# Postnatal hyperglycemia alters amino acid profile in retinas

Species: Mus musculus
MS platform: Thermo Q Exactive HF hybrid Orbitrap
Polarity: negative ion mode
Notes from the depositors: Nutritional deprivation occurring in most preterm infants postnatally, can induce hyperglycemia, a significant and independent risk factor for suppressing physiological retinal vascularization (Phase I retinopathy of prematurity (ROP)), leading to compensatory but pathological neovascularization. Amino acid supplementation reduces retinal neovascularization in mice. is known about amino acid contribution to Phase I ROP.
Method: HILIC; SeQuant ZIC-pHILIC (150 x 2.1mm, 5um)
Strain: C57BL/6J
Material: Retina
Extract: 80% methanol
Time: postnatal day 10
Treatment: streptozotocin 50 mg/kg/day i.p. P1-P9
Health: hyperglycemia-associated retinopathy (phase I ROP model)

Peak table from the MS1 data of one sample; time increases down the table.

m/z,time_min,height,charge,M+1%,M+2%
246.9677,12.38,2.3e4,-,-,-
334.1254,12.40,1.5e5,1,15,-
107.0351,12.40,9.8e4,-,-,-
109.0395,12.40,4.8e4,-,-,-
145.0509,12.40,3.0e4,-,-,-
132.0556,12.40,2.8e4,-,-,-
163.0615,12.40,2.1e4,-,-,-
174.0510,12.42,3.3e4,-,-,-
136.9903,12.42,2.6e4,-,-,-
320.9949,12.42,1.9e4,-,-,-
190.0348,12.44,1.9e4,-,-,-
96.9762,12.47,9.5e4,-,-,-
171.0402,12.47,8.9e4,1,7,-
243.0271,12.47,6.8e4,-,-,-
341.1087,12.47,4.0e4,-,-,-
122.9664,12.47,3.2e4,-,-,-
297.9723,12.47,3.1e4,-,-,-
222.9144,12.47,2.2e4,-,-,-
163.9989,12.47,1.7e4,-,-,-
148.0505,12.47,1.6e4,-,-,-
347.0396,12.49,1.3e5,1,12,-
253.0496,12.49,1.3e5,1,10,6
147.0397,12.49,5.9e4,-,-,-
189.0508,12.49,5.9e4,-,-,-
156.9420,12.49,5.2e4,-,-,-
237.1239,12.49,3.8e4,-,-,-
188.9385,12.49,3.7e4,-,-,-
235.9531,12.49,3.6e4,-,-,-
166.9564,12.49,2.7e4,-,-,-
533.1360,12.49,2.5e4,-,-,-
173.9565,12.49,2.5e4,-,-,-
226.9958,12.49,2.1e4,-,-,-
232.9242,12.49,2.0e4,-,-,-
328.0583,12.49,1.8e4,-,-,-
254.0150,12.51,6.1e4,-,-,-
162.9590,12.51,4.2e4,-,-,-
154.9463,12.51,3.3e4,-,-,-
184.9671,12.51,2.5e4,-,-,-
211.0332,12.51,2.2e4,-,-,-
116.9274,12.51,2.2e4,-,-,-
174.9538,12.51,1.7e4,-,-,-
364.9847,12.54,3.8e4,-,-,-
382.9956,12.54,3.4e4,-,-,-
94.9959,12.54,3.1e4,-,-,-
94.9918,12.54,2.2e4,-,-,-
208.0455,12.54,1.9e4,-,-,-
191.0657,12.54,1.8e4,-,-,-
135.0300,12.54,1.7e4,-,-,-
260.0885,12.56,6.3e4,1,10,-
152.9794,12.56,3.1e4,-,-,-
267.9579,12.56,2.6e4,-,-,-
306.9889,12.56,2.0e4,-,-,-
235.9613,12.56,1.7e4,-,-,-
132.8667,12.56,1.6e4,-,-,-
201.9854,12.59,5.9e4,-,-,-
261.0160,12.59,2.3e4,-,-,-
83.0127,12.59,2.3e4,-,-,-
228.0273,12.59,1.6e4,-,-,-
233.0773,12.61,1.4e5,1,8,-
99.0076,12.61,9.0e4,-,-,-
324.9945,12.61,2.6e4,-,-,-
165.0394,12.63,1.5e5,-,-,-
275.1247,12.63,6.8e4,1,11,-
223.9935,12.63,6.5e4,-,-,-
195.9685,12.63,3.3e4,-,-,-
94.9965,12.63,2.6e4,-,-,-
466.0138,12.63,2.2e4,-,-,-
217.9885,12.66,8.4e4,-,-,-
80.9640,12.66,6.9e4,-,-,-
444.0318,12.66,6.4e4,-,-,-
340.9974,12.66,3.7e4,-,-,-
161.0081,12.66,3.2e4,-,-,-
367.0518,12.66,2.5e4,-,-,-
231.0270,12.66,2.0e4,-,-,-
421.1228,12.68,3.0e4,-,-,-
96.9589,12.68,2.3e4,-,-,-
563.0692,12.68,1.7e4,-,-,-
385.0623,12.68,1.7e4,-,-,-
401.0570,12.70,1.4e5,1,12,-
383.0467,12.70,9.5e4,1,18,-
370.0309,12.70,5.2e4,-,-,-
400.9896,12.70,5.1e4,-,-,-
422.0502,12.70,4.1e4,-,-,-
173.0670,12.70,4.0e4,-,-,-
391.0327,12.70,2.8e4,-,-,-
316.0340,12.70,2.7e4,-,-,-
661.0473,12.70,2.7e4,-,-,-
409.0430,12.70,2.5e4,-,-,-
542.0094,12.70,2.1e4,-,-,-
280.1035,12.73,1.3e5,1,12,-
106.0398,12.73,1.2e5,-,-,-
419.0677,12.73,1.0e5,1,14,-
96.9851,12.73,7.7e4,-,-,-
297.9551,12.73,7.4e4,-,-,-
421.0387,12.73,6.2e4,-,-,-
240.0178,12.73,5.3e4,-,-,-
439.0494,12.73,4.0e4,-,-,-
520.0271,12.73,3.0e4,-,-,-
498.9670,12.73,2.7e4,-,-,-
210.0070,12.73,2.1e4,-,-,-
